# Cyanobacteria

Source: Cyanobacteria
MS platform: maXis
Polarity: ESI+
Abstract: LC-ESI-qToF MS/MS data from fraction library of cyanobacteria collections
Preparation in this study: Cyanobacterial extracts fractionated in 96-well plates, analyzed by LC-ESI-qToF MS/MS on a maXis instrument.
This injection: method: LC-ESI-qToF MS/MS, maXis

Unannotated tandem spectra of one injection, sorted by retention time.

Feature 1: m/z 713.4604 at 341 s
-----
(235.040,66);
(267.973,66);
(301.190,77);
(371.162,94);
(373.125,69);
(456.796,69);
(472.208,78);
(568.598,80);
(641.280,67);
(644.408,67);
(651.143,81);
(694.764,100);
(696.150,73);
(710.095,72)
-----

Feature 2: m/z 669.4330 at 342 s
-----
(269.964,41);
(271.148,41);
(299.159,38);
(337.179,39);
(351.027,39);
(383.660,45);
(387.110,38);
(525.244,43);
(557.305,37);
(558.828,40);
(568.231,100);
(590.149,38);
(653.297,42);
(667.296,40)
-----

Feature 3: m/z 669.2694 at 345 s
-----
(387.157,14);
(495.235,18);
(523.202,20);
(524.197,18);
(524.231,20);
(525.199,23);
(539.226,45);
(540.229,33);
(551.226,44);
(552.233,17);
(553.207,34);
(554.213,16);
(568.233,100);
(596.230,14)
-----

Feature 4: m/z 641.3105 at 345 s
-----
(163.077,25);
(207.234,25);
(429.881,23);
(465.222,24);
(492.249,24);
(533.250,38);
(534.254,27);
(536.236,43);
(538.258,43);
(539.260,100);
(540.283,24);
(579.301,37);
(605.275,39);
(623.288,53)
-----

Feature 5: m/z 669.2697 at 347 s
-----
(509.217,23);
(523.195,39);
(523.234,18);
(524.238,18);
(533.217,19);
(539.229,46);
(540.235,17);
(541.236,17);
(551.229,52);
(552.232,20);
(553.209,42);
(554.210,27);
(568.232,100);
(569.236,38)
-----

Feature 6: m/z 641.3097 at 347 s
-----
(422.246,27);
(466.231,26);
(467.231,29);
(494.267,32);
(533.251,40);
(536.239,64);
(537.255,50);
(538.261,45);
(539.262,100);
(540.276,39);
(550.259,34);
(551.263,38);
(623.279,73);
(624.296,33)
-----

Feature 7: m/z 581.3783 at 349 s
-----
(66.084,92);
(131.079,71);
(171.071,73);
(184.093,73);
(213.110,69);
(239.008,71);
(263.265,94);
(467.168,90);
(471.163,85);
(472.975,81);
(473.866,84);
(503.970,89);
(539.268,87);
(540.275,100)
-----

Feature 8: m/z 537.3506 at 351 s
-----
(105.118,40);
(127.044,36);
(171.071,38);
(215.099,43);
(218.124,42);
(232.130,38);
(335.950,36);
(340.128,34);
(345.096,35);
(507.302,100);
(507.803,37);
(517.713,38);
(522.382,37);
(533.776,38)
-----

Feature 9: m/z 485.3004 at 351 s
-----
(121.067,51);
(170.972,52);
(187.134,58);
(247.886,66);
(286.952,57);
(331.928,51);
(335.870,55);
(401.177,53);
(442.191,100);
(447.187,53);
(453.227,54);
(455.050,51);
(471.326,62);
(474.941,62)
-----

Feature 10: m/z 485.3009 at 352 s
-----
(177.116,57);
(221.140,44);
(226.121,40);
(265.163,37);
(348.895,38);
(350.138,37);
(365.143,100);
(420.180,49);
(422.246,40);
(422.745,37);
(461.281,37);
(471.327,55);
(474.301,75);
(482.785,45)
-----

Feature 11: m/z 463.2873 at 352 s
-----
(121.067,63);
(155.100,86);
(196.091,63);
(243.147,64);
(253.111,83);
(254.058,63);
(264.930,64);
(287.148,100);
(291.223,66);
(356.808,64);
(419.157,80);
(439.710,74);
(460.222,73);
(461.375,70)
-----

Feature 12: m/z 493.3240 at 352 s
-----
(112.053,85);
(147.083,66);
(170.093,75);
(188.102,84);
(210.117,72);
(243.132,76);
(291.234,68);
(401.171,68);
(409.316,66);
(410.702,69);
(438.176,100);
(463.289,90);
(471.253,74);
(491.279,78)
-----

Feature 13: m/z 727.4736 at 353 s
-----
(135.003,65);
(226.951,71);
(288.924,72);
(289.164,65);
(289.923,71);
(396.896,66);
(470.269,78);
(499.686,75);
(507.747,66);
(518.206,72);
(524.125,65);
(549.484,68);
(655.390,100);
(668.778,71)
-----

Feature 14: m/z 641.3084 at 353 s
-----
(273.967,9);
(317.136,9);
(423.859,10);
(457.307,9);
(488.857,11);
(515.357,13);
(520.179,10);
(525.233,9);
(533.246,9);
(543.961,9);
(554.350,9);
(566.830,9);
(615.039,11);
(639.409,100)
-----

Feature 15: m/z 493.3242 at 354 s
-----
(155.072,74);
(184.106,77);
(188.102,92);
(191.110,71);
(226.118,76);
(259.114,97);
(266.078,71);
(381.190,77);
(383.201,85);
(395.719,77);
(419.177,100);
(427.891,73);
(463.283,73);
(463.784,79)
-----

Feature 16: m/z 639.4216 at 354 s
-----
(149.100,64);
(174.941,61);
(330.914,67);
(379.277,63);
(419.264,75);
(505.196,69);
(521.222,61);
(522.200,78);
(524.909,78);
(537.770,69);
(539.271,61);
(540.241,100);
(572.895,87);
(637.217,63)
-----

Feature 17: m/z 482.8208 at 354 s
-----
(143.085,67);
(145.111,89);
(208.939,71);
(211.131,67);
(263.132,73);
(317.242,67);
(347.911,80);
(371.167,100);
(379.890,67);
(414.675,79);
(419.752,70);
(443.243,64);
(457.762,87);
(461.183,73)
-----

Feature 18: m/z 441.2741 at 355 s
-----
(133.084,90);
(177.118,53);
(221.137,62);
(276.165,57);
(293.208,52);
(323.206,52);
(344.904,57);
(384.769,58);
(394.165,52);
(422.091,62);
(426.357,71);
(427.335,53);
(438.257,100);
(439.255,55)
-----

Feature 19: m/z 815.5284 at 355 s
-----
(150.103,84);
(233.943,100);
(303.144,88);
(395.949,76);
(410.230,78);
(435.203,98);
(497.779,94);
(692.244,76);
(717.404,76);
(731.080,86);
(764.399,86);
(771.960,80);
(771.998,78);
(807.883,82)
-----

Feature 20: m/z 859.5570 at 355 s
-----
(179.124,70);
(273.214,72);
(304.264,83);
(347.180,81);
(456.299,100);
(515.308,78);
(611.334,72);
(667.292,80);
(688.798,76);
(732.986,83);
(736.708,80);
(795.073,83);
(833.970,72);
(853.279,72)
-----

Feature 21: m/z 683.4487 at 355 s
-----
(135.054,78);
(190.926,78);
(199.095,82);
(347.165,100);
(417.732,91);
(441.180,98);
(506.819,80);
(515.208,84);
(541.296,76);
(546.235,85);
(566.219,84);
(597.223,89);
(639.920,82);
(643.120,95)
-----

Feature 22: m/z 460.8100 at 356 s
-----
(214.918,53);
(245.118,45);
(251.086,55);
(333.216,47);
(343.121,44);
(347.176,46);
(389.219,45);
(389.706,46);
(389.734,50);
(391.156,50);
(426.686,45);
(432.149,48);
(441.920,46);
(452.276,100)
-----

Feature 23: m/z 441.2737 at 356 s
-----
(127.149,39);
(146.093,23);
(188.102,23);
(199.126,23);
(231.119,26);
(326.398,27);
(356.905,35);
(371.158,35);
(372.172,35);
(386.214,26);
(403.156,29);
(420.400,24);
(438.260,100);
(439.337,39)
-----

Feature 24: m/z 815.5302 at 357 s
-----
(205.120,75);
(226.972,87);
(325.162,77);
(373.272,79);
(472.901,79);
(497.895,71);
(520.833,77);
(597.403,79);
(643.237,86);
(660.243,82);
(725.153,100);
(747.473,80);
(811.632,82);
(813.490,100)
-----

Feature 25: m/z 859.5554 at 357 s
-----
(247.207,91);
(302.137,85);
(370.249,81);
(404.219,96);
(537.133,94);
(553.301,83);
(577.372,81);
(583.306,83);
(632.698,89);
(714.226,93);
(716.669,85);
(766.524,100);
(831.599,87);
(856.252,78)
-----

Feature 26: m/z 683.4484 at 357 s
-----
(147.001,76);
(223.151,79);
(226.954,64);
(229.136,71);
(230.116,80);
(243.113,64);
(344.989,77);
(385.140,64);
(396.349,68);
(436.237,67);
(622.295,100);
(622.722,65);
(629.109,67);
(681.437,67)
-----

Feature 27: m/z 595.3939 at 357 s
-----
(155.068,78);
(186.091,67);
(214.122,63);
(262.101,76);
(267.121,66);
(302.892,70);
(371.176,69);
(490.521,72);
(501.177,69);
(507.146,79);
(523.286,66);
(537.221,63);
(546.670,63);
(593.372,100)
-----

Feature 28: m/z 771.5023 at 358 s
-----
(184.104,79);
(226.955,98);
(262.110,90);
(330.158,71);
(371.099,73);
(582.033,87);
(599.272,94);
(665.899,84);
(668.243,75);
(677.233,78);
(685.378,100);
(699.395,75);
(765.499,75);
(769.500,98)
-----

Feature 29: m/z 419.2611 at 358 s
-----
(121.067,39);
(177.111,48);
(199.094,83);
(199.127,43);
(221.161,48);
(226.118,40);
(240.881,36);
(265.176,45);
(295.082,49);
(361.722,52);
(377.891,41);
(416.322,40);
(416.744,100);
(417.235,39)
-----

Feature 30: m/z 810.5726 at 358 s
-----
(125.033,71);
(147.078,66);
(159.965,68);
(177.008,73);
(205.160,73);
(209.152,82);
(292.245,68);
(371.241,85);
(375.204,69);
(471.176,77);
(536.925,71);
(640.972,77);
(712.169,100);
(748.501,73)
-----

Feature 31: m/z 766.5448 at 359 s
-----
(143.085,34);
(181.127,35);
(225.111,34);
(226.953,42);
(257.249,39);
(291.231,51);
(424.887,32);
(479.797,33);
(537.230,36);
(550.184,34);
(697.000,38);
(706.684,38);
(749.493,43);
(766.537,100)
-----

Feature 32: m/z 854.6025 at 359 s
-----
(158.964,93);
(260.155,100);
(285.249,78);
(290.221,78);
(291.227,82);
(522.914,78);
(546.661,84);
(554.739,96);
(572.781,78);
(598.366,95);
(630.027,98);
(667.281,80);
(773.834,82);
(841.994,78)
-----

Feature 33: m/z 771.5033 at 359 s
-----
(215.087,71);
(244.129,71);
(271.149,82);
(305.268,71);
(502.840,91);
(513.254,72);
(529.404,75);
(540.815,71);
(551.356,69);
(555.409,72);
(565.130,72);
(602.418,82);
(667.328,82);
(767.534,100)
-----

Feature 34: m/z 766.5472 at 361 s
-----
(219.089,57);
(226.952,100);
(247.207,64);
(463.810,48);
(478.860,53);
(492.895,58);
(498.859,53);
(537.123,51);
(538.448,53);
(583.300,51);
(606.096,48);
(685.330,54);
(713.789,56);
(749.505,55)
-----

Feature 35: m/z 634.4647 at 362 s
-----
(93.071,91);
(135.052,69);
(244.975,63);
(245.146,76);
(287.141,67);
(311.147,66);
(335.133,69);
(412.931,66);
(430.851,76);
(463.793,69);
(491.282,96);
(494.296,100);
(595.828,81);
(615.385,73)
-----

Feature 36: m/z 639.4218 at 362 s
-----
(215.092,70);
(226.954,73);
(271.153,67);
(276.155,49);
(287.150,62);
(375.206,72);
(513.264,100);
(520.206,70);
(533.239,49);
(538.257,50);
(549.212,64);
(553.299,51);
(624.327,49);
(637.226,82)
-----

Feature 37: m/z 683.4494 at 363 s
-----
(260.114,13);
(516.180,11);
(539.231,16);
(553.246,20);
(565.211,32);
(566.217,20);
(583.221,13);
(596.220,13);
(597.324,22);
(598.242,100);
(598.324,17);
(599.247,13);
(679.486,12);
(680.487,12)
-----

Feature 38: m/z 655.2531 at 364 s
-----
(226.951,12);
(464.222,12);
(491.226,12);
(509.214,24);
(510.220,17);
(519.205,23);
(521.191,12);
(553.211,13);
(568.232,100);
(569.233,60);
(570.237,14);
(581.203,16);
(582.207,18);
(653.257,14)
-----

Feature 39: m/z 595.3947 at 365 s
-----
(155.068,100);
(156.075,42);
(171.062,93);
(183.095,40);
(215.087,52);
(229.106,42);
(243.120,73);
(245.038,43);
(292.034,45);
(392.871,42);
(444.308,38);
(534.683,40);
(548.156,50);
(557.282,48)
-----

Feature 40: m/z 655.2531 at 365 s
-----
(465.239,13);
(509.224,20);
(510.227,19);
(511.219,11);
(519.206,17);
(521.178,13);
(523.235,16);
(568.231,100);
(569.233,50);
(570.247,11);
(581.205,29);
(582.203,17);
(584.241,11);
(595.209,12)
-----

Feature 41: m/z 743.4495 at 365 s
-----
(189.048,60);
(231.137,63);
(234.053,78);
(294.231,78);
(301.177,71);
(349.025,75);
(419.185,62);
(422.848,76);
(572.053,68);
(647.290,65);
(654.519,100);
(680.531,66);
(703.287,66);
(739.458,63)
-----

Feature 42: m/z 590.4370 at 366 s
-----
(128.154,31);
(200.099,30);
(222.142,27);
(227.131,25);
(232.094,25);
(247.209,24);
(259.155,24);
(271.165,25);
(291.232,25);
(331.187,28);
(350.898,28);
(470.554,26);
(573.398,100);
(574.403,36)
-----

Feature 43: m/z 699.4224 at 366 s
-----
(223.160,64);
(226.946,100);
(233.065,61);
(259.100,81);
(291.232,63);
(353.085,76);
(354.938,65);
(365.128,60);
(401.156,67);
(419.179,76);
(428.998,68);
(627.318,85);
(628.165,63);
(663.349,64)
-----

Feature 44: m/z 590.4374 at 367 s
-----
(177.110,21);
(247.203,39);
(273.019,21);
(273.220,21);
(277.178,23);
(291.229,68);
(331.176,41);
(379.269,21);
(447.259,31);
(450.832,20);
(509.269,31);
(554.209,23);
(573.400,100);
(574.397,27)
-----

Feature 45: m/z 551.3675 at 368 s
-----
(111.044,28);
(125.067,26);
(135.001,25);
(171.064,100);
(186.086,84);
(199.096,37);
(206.104,24);
(259.120,35);
(287.143,26);
(331.171,23);
(364.858,23);
(465.245,93);
(505.194,26);
(546.912,23)
-----

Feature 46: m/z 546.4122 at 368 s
-----
(115.055,45);
(165.095,48);
(171.063,56);
(265.166,54);
(271.149,45);
(403.230,80);
(488.105,48);
(492.453,65);
(529.374,100);
(530.373,80);
(531.315,48);
(538.536,55);
(543.159,47);
(543.191,48)
-----

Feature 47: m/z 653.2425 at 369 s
-----
(309.283,23);
(490.199,24);
(510.226,25);
(518.191,33);
(519.205,28);
(550.266,31);
(566.219,37);
(567.229,47);
(568.232,100);
(569.229,31);
(570.244,26);
(582.205,23);
(583.256,37);
(611.347,26)
-----

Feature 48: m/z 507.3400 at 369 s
-----
(118.069,59);
(127.015,54);
(155.072,51);
(243.119,100);
(259.116,82);
(261.299,62);
(361.246,48);
(372.884,59);
(381.202,53);
(384.032,64);
(421.230,54);
(444.161,56);
(448.887,49);
(450.250,51)
-----

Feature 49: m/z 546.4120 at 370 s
-----
(121.061,45);
(135.053,39);
(142.069,46);
(155.073,76);
(174.132,48);
(177.114,59);
(199.101,44);
(253.108,41);
(287.145,51);
(403.238,100);
(525.744,44);
(529.374,85);
(529.872,41);
(530.385,38)
-----

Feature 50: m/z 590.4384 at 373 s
-----
(133.086,26);
(215.095,12);
(221.138,8);
(247.206,29);
(291.238,19);
(335.253,20);
(355.107,9);
(381.284,10);
(447.257,22);
(509.272,8);
(551.155,9);
(573.400,100);
(573.482,10);
(574.402,47)
-----

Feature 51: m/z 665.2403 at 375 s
-----
(537.254,12);
(539.229,18);
(549.210,14);
(550.220,16);
(551.225,16);
(553.242,45);
(554.246,17);
(565.201,15);
(565.243,22);
(567.222,34);
(568.224,16);
(580.234,19);
(582.247,100);
(583.249,29)
-----

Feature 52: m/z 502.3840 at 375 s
-----
(124.065,34);
(142.064,58);
(170.096,27);
(177.112,41);
(182.087,31);
(232.136,33);
(331.218,28);
(353.122,31);
(359.210,29);
(363.203,27);
(371.409,27);
(485.348,100);
(486.277,30);
(486.349,58)
-----

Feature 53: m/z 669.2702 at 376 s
-----
(511.233,11);
(523.230,8);
(533.216,8);
(539.228,13);
(553.243,46);
(554.250,37);
(555.255,10);
(565.245,12);
(567.225,70);
(568.227,26);
(582.247,100);
(583.250,43);
(584.252,9);
(667.240,17)
-----

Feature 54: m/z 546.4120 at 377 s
-----
(135.079,9);
(147.084,10);
(150.098,9);
(199.093,14);
(221.150,10);
(247.207,24);
(271.165,9);
(287.148,16);
(288.190,11);
(403.231,29);
(465.243,13);
(529.371,100);
(530.381,47);
(531.380,16)
-----

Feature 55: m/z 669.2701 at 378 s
-----
(518.200,9);
(533.218,15);
(539.231,14);
(553.245,51);
(554.251,35);
(555.253,11);
(565.243,14);
(566.245,7);
(567.226,39);
(568.227,18);
(582.248,100);
(583.252,38);
(584.258,7);
(667.242,7)
-----

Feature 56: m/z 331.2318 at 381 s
-----
(65.933,72);
(156.110,63);
(182.033,66);
(192.016,87);
(200.019,63);
(208.881,63);
(215.063,69);
(220.939,69);
(257.246,79);
(288.133,69);
(302.929,66);
(303.921,83);
(329.188,70);
(329.212,100)
-----

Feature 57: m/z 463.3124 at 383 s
-----
(171.060,74);
(174.029,64);
(226.951,60);
(253.104,61);
(257.131,67);
(278.209,69);
(298.166,75);
(330.910,61);
(331.238,64);
(335.877,61);
(337.119,65);
(367.775,100);
(404.471,72);
(419.183,63)
-----

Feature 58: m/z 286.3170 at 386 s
-----
(112.086,51);
(147.119,44);
(155.013,55);
(173.140,51);
(180.897,44);
(184.958,43);
(189.066,41);
(197.132,39);
(214.011,42);
(221.093,53);
(266.259,43);
(268.296,42);
(275.045,49);
(284.167,100)
-----

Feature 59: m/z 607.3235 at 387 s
-----
(230.998,6);
(257.227,8);
(270.978,6);
(331.219,9);
(341.056,6);
(381.301,16);
(381.462,7);
(382.305,7);
(441.874,7);
(476.937,6);
(525.356,7);
(588.135,6);
(604.608,6);
(605.425,100)
-----

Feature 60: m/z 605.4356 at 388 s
-----
(293.068,84);
(301.136,81);
(354.830,80);
(374.179,86);
(381.299,92);
(382.298,73);
(466.140,73);
(476.303,83);
(490.841,78);
(508.536,83);
(511.074,77);
(557.287,100);
(564.780,75);
(602.276,80)
-----

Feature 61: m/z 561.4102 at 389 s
-----
(221.137,69);
(254.139,69);
(267.247,79);
(288.920,79);
(323.947,68);
(362.157,100);
(376.229,63);
(420.889,70);
(426.098,73);
(516.793,68);
(530.810,63);
(547.223,63);
(558.447,79);
(559.522,65)
-----

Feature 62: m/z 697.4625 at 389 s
-----
(202.119,100);
(226.955,90);
(254.978,85);
(278.099,100);
(301.169,83);
(350.156,98);
(353.021,90);
(358.968,98);
(402.936,83);
(479.169,94);
(501.194,83);
(589.149,88);
(655.373,88);
(695.401,90)
-----

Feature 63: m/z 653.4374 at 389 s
-----
(124.076,55);
(155.070,49);
(256.139,51);
(275.127,54);
(538.849,52);
(554.302,49);
(565.205,53);
(567.220,50);
(568.230,100);
(568.317,52);
(569.240,57);
(582.200,47);
(651.205,55);
(651.403,60)
-----

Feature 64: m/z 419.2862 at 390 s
-----
(156.040,82);
(229.075,93);
(251.830,90);
(276.112,73);
(278.883,75);
(296.337,100);
(323.030,77);
(357.947,75);
(376.114,77);
(396.246,87);
(397.184,77);
(416.180,85);
(416.740,98);
(417.258,83)
-----

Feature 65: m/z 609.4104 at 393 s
-----
(141.018,54);
(178.119,55);
(184.109,66);
(242.301,56);
(290.136,56);
(301.142,54);
(303.238,77);
(305.164,54);
(340.263,66);
(353.213,55);
(403.008,59);
(431.132,63);
(606.363,66);
(607.318,100)
-----

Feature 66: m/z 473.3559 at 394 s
-----
(162.973,50);
(203.059,54);
(209.118,59);
(342.370,50);
(360.882,52);
(364.156,63);
(366.163,73);
(372.123,51);
(409.654,59);
(426.218,60);
(468.691,59);
(470.302,56);
(470.782,59);
(471.297,100)
-----

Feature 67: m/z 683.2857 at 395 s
-----
(511.231,14);
(533.219,21);
(535.192,10);
(539.228,21);
(539.275,11);
(553.246,30);
(554.245,28);
(566.236,11);
(567.221,39);
(568.222,16);
(582.244,100);
(583.249,26);
(584.253,18);
(624.262,11)
-----

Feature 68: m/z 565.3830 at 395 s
-----
(117.950,76);
(128.044,84);
(142.059,73);
(228.128,68);
(237.132,85);
(246.854,68);
(339.290,68);
(362.896,73);
(431.050,98);
(531.815,79);
(550.235,85);
(550.476,69);
(563.356,100);
(563.882,79)
-----

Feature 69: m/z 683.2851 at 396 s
-----
(521.214,11);
(533.218,11);
(534.221,10);
(535.201,11);
(539.232,15);
(551.230,11);
(553.242,32);
(554.248,41);
(555.253,11);
(565.247,15);
(567.222,51);
(568.230,30);
(582.247,100);
(583.249,43)
-----

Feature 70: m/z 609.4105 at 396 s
-----
(133.089,49);
(156.070,54);
(216.926,50);
(345.100,51);
(369.139,57);
(388.180,57);
(422.193,52);
(506.214,54);
(533.253,50);
(534.273,56);
(536.326,60);
(578.357,62);
(606.454,51);
(607.301,100)
-----

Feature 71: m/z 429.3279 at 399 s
-----
(151.075,35);
(180.980,34);
(197.051,45);
(226.954,69);
(250.122,36);
(276.070,44);
(332.235,35);
(343.111,35);
(375.706,42);
(383.771,51);
(392.256,43);
(418.168,32);
(426.419,36);
(426.769,100)
-----

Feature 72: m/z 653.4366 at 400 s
-----
(144.073,71);
(210.987,78);
(328.187,69);
(329.291,90);
(334.242,69);
(379.914,74);
(552.220,82);
(553.246,72);
(553.292,85);
(568.233,85);
(637.211,100);
(650.476,75);
(651.236,88);
(651.415,92)
-----

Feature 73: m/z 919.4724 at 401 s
-----
(161.094,80);
(183.001,98);
(224.933,73);
(325.231,79);
(341.947,68);
(348.283,73);
(365.243,70);
(507.272,95);
(639.294,74);
(677.972,97);
(819.463,74);
(850.138,85);
(876.923,70);
(901.436,100)
-----

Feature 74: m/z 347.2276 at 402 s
-----
(149.061,4);
(179.107,5);
(219.135,17);
(220.143,6);
(221.113,25);
(223.129,4);
(259.169,4);
(260.176,100);
(261.181,25);
(262.183,8);
(277.176,7);
(284.135,5);
(292.167,10);
(345.210,7)
-----

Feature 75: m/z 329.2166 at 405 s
-----
(208.109,49);
(259.113,88);
(261.193,41);
(262.091,54);
(266.123,100);
(269.859,50);
(271.099,46);
(282.276,42);
(286.310,76);
(291.237,80);
(297.120,53);
(326.703,50);
(327.153,45);
(327.192,53)
-----

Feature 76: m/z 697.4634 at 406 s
-----
(173.117,30);
(226.952,22);
(254.931,25);
(301.142,23);
(362.880,30);
(372.180,29);
(373.229,24);
(373.906,28);
(376.264,24);
(382.033,24);
(508.796,26);
(560.748,24);
(649.564,23);
(695.431,100)
-----

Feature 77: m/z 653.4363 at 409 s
-----
(97.857,21);
(158.962,21);
(288.924,22);
(297.112,24);
(325.200,22);
(329.214,44);
(330.212,36);
(331.235,28);
(347.218,59);
(349.178,21);
(418.143,24);
(581.238,21);
(645.232,25);
(651.410,100)
-----

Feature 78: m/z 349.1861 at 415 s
-----
(111.071,29);
(175.116,27);
(187.058,30);
(215.107,37);
(220.143,35);
(221.112,30);
(250.094,26);
(260.172,100);
(261.145,56);
(271.326,27);
(293.133,36);
(301.176,63);
(347.131,26);
(347.218,78)
-----

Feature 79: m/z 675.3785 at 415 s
-----
(227.110,6);
(260.191,6);
(301.180,9);
(302.179,6);
(329.203,10);
(347.223,11);
(349.179,100);
(350.182,26);
(353.216,9);
(442.887,6);
(449.178,5);
(552.272,6);
(673.374,8);
(673.441,8)
-----

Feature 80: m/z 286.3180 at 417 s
-----
(137.139,17);
(163.113,23);
(167.905,16);
(171.117,17);
(183.117,19);
(183.216,21);
(195.122,18);
(220.935,32);
(224.181,21);
(253.922,19);
(255.115,17);
(268.304,26);
(279.887,17);
(284.333,100)
-----

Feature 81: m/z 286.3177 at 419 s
-----
(89.902,24);
(107.046,23);
(119.087,23);
(139.117,31);
(154.048,28);
(205.117,23);
(222.982,26);
(238.949,21);
(260.100,22);
(268.302,28);
(269.212,22);
(284.163,22);
(284.297,41);
(284.330,100)
-----

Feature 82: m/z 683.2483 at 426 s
-----
(226.960,43);
(370.872,44);
(376.320,70);
(407.032,52);
(420.159,46);
(493.190,56);
(554.251,49);
(565.211,92);
(582.210,100);
(591.169,45);
(593.208,44);
(594.256,43);
(614.348,64);
(619.334,52)
-----

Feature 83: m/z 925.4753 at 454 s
-----
(226.953,24);
(387.031,22);
(583.249,52);
(615.226,26);
(697.305,24);
(739.377,22);
(767.357,35);
(875.456,22);
(879.417,23);
(880.407,35);
(893.457,33);
(922.008,100);
(923.005,51);
(923.420,28)
-----

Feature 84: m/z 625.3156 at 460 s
-----
(188.099,23);
(230.079,28);
(443.335,23);
(465.226,24);
(479.246,77);
(508.653,26);
(517.274,23);
(551.257,29);
(552.273,100);
(553.270,64);
(554.283,29);
(565.279,71);
(566.283,51);
(623.253,32)
-----

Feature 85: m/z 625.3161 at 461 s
-----
(449.263,8);
(465.226,12);
(479.245,25);
(480.252,13);
(481.253,11);
(493.258,11);
(494.258,9);
(537.249,11);
(551.266,14);
(552.271,100);
(553.278,48);
(565.282,46);
(566.288,40);
(567.291,9)
-----

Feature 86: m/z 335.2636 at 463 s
-----
(133.038,59);
(137.099,43);
(171.086,44);
(185.158,46);
(203.087,60);
(215.143,48);
(235.126,45);
(266.126,40);
(285.221,77);
(304.229,39);
(317.252,45);
(331.228,52);
(333.150,50);
(333.234,100)
-----

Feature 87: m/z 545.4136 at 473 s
-----
(226.954,70);
(239.241,81);
(251.003,69);
(318.203,69);
(331.225,72);
(433.498,94);
(465.976,75);
(513.000,75);
(532.209,73);
(535.759,100);
(541.151,92);
(542.397,78);
(543.329,80);
(543.784,73)
-----

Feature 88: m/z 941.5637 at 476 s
-----
(347.097,60);
(363.094,40);
(395.242,26);
(463.136,28);
(511.281,26);
(535.168,28);
(547.243,39);
(631.332,69);
(633.346,30);
(703.345,100);
(803.437,28);
(813.456,53);
(832.479,29);
(923.542,45)
-----

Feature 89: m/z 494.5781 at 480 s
-----
(112.990,47);
(221.942,49);
(270.277,51);
(288.925,100);
(322.890,46);
(403.231,56);
(428.862,49);
(431.205,81);
(459.713,97);
(492.774,45)
-----

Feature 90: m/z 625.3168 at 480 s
-----
(117.072,11);
(148.045,10);
(405.143,11);
(478.234,29);
(491.204,43);
(492.925,10);
(535.781,11);
(536.241,36);
(537.244,28);
(553.271,17);
(563.236,10);
(579.140,11);
(604.327,10);
(623.249,100)
-----

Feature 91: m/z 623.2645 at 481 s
-----
(433.238,19);
(474.243,13);
(477.230,31);
(479.245,11);
(491.208,90);
(492.211,28);
(492.252,16);
(501.228,15);
(502.234,13);
(503.231,17);
(504.222,12);
(536.241,100);
(537.245,45);
(563.229,17)
-----
